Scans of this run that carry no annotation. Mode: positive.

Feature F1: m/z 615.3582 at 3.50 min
613.3006,100%;612.8789,5%;612.7922,5%;612.3406,4%;492.2419,5%;490.2365,16%;479.1390,4%;415.2038,5%;389.1403,5%;373.1547,5%;366.1529,12%;365.1479,49%;343.1685,6%;337.1024,6%;325.1563,12%;321.1546,15%;307.1390,5%;254.1461,4%;232.1270,5%;221.1397,9%;177.1087,4%;177.0801,5%;175.0975,5%;166.0896,4%;144.0772,5%;133.0828,7%;105.0331,7%;89.0608,6%

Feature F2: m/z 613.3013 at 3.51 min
613.3040,100%;611.3478,8%;491.2286,10%;490.2372,17%;430.8923,5%;415.1943,5%;399.1235,5%;367.1636,10%;367.0927,5%;366.1545,14%;365.1445,67%;344.1711,6%;343.1233,5%;337.1076,6%;322.1747,5%;321.1579,10%;303.1204,6%;298.7516,5%;269.0563,5%;267.1514,6%;202.0803,8%;190.0788,6%;177.1106,9%;144.0732,5%;133.0843,13%;121.0270,7%;89.0569,6%;87.0442,6%

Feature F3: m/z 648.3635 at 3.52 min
648.3628,25%;646.3852,6%;645.8893,6%;338.1071,13%;337.1043,100%;149.0625,4%

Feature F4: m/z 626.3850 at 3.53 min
623.3382,12%;623.2722,10%;609.3016,12%;540.7579,11%;533.6209,13%;472.4933,10%;343.1661,13%;317.1772,12%;314.1264,10%;314.1004,10%;313.0847,11%;286.8539,11%;269.8112,11%;249.1080,10%;243.1473,19%;229.0150,10%;199.1204,18%;182.0745,10%;177.1127,44%;173.1341,9%;155.0975,13%;151.0387,100%;145.0624,11%;133.0866,25%;124.0823,11%;123.0423,14%;115.0746,17%;89.0599,29%

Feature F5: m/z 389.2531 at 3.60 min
389.2492,100%;387.2379,11%;375.3606,3%;375.1385,3%;369.1866,5%;358.6627,3%;357.1122,3%;347.1345,4%;343.2667,3%;337.0974,3%;305.0717,3%;274.1435,4%;274.1019,3%;237.1604,3%;216.1065,4%;204.1034,3%;203.0964,3%;202.1454,3%;190.1595,3%;189.0417,3%;182.1109,3%;167.0704,3%;158.0335,3%;155.1036,3%;143.0880,4%;140.0467,3%;138.1327,3%;135.1173,3%

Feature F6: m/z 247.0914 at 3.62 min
247.0916,100%;235.0635,6%;226.9455,9%;224.9530,8%;221.1020,7%;218.0577,10%;207.0860,14%;205.0582,7%;189.1018,7%;185.0843,9%;183.0557,12%;178.9951,13%;175.0686,15%;124.0846,10%;116.9672,6%

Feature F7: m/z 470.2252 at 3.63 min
470.2192,49%;468.2358,22%;468.2091,24%;467.9403,11%;467.2600,28%;449.4807,13%;436.3256,12%;419.1896,15%;418.1823,16%;383.0762,11%;374.1176,11%;345.1445,100%;337.1076,11%;261.1087,26%;257.1329,14%;233.0831,13%;223.1392,12%;222.0998,12%;206.1051,15%;200.0905,11%;194.1288,11%;188.1046,15%;175.1478,12%;137.0625,11%;133.0886,18%;124.0885,16%;119.0463,11%;89.0608,26%

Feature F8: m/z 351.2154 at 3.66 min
351.2126,100%;349.1990,18%;336.0990,2%;333.2003,3%;314.8654,2%;311.0865,2%;283.1700,4%;272.0878,2%;248.0990,3%;245.0500,2%;243.9877,2%;243.1187,2%;239.1198,2%;239.0003,2%;229.0211,2%;223.1813,2%;219.1055,2%;212.1135,2%;209.0800,2%;203.1000,2%;183.1165,2%;173.0785,2%;172.1160,2%;165.0831,2%;161.0407,3%;149.0583,2%;138.1003,2%;102.0873,2%

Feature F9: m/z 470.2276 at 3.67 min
470.2236,49%;467.2610,11%;464.4743,5%;457.8770,4%;450.2976,4%;434.3387,4%;423.1647,4%;418.6751,5%;416.2532,5%;362.2502,6%;346.1479,23%;345.1422,100%;344.1675,5%;343.1946,4%;329.1318,5%;317.1399,5%;284.1281,5%;261.1057,8%;249.1029,5%;221.1126,4%;213.1058,6%;193.0770,5%;189.0360,4%;188.1026,4%;187.0262,5%;141.0531,5%;136.9340,5%;80.0549,4%

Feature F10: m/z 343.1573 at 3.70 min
343.1611,4%;341.1663,4%;283.0825,4%;195.1152,4%;165.0504,3%;164.0806,11%;163.0747,100%;105.0331,22%

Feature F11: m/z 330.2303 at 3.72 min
296.1927,4%;295.1893,19%;213.1681,3%;209.1150,10%;173.0133,3%;167.0977,4%;149.0972,4%;149.0588,100%;147.0808,4%

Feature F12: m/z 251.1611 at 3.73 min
251.1628,100%;249.1287,4%;247.0329,5%;238.0792,9%;235.1610,5%;229.0628,4%;228.0548,6%;224.9832,7%;217.0937,4%;216.1100,4%;210.0690,6%;197.0186,7%;189.0606,7%;186.0349,4%;185.9314,4%;174.9932,6%;165.0952,8%;155.1097,6%;154.9430,5%;149.1312,5%;145.0125,6%;140.0044,4%;127.1120,5%;117.0685,5%;111.0437,5%;88.0305,7%;85.0313,6%

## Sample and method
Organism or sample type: Homo sapiens
Instrument: maXis
Material: feces
Project: Danone fermentation study
Repository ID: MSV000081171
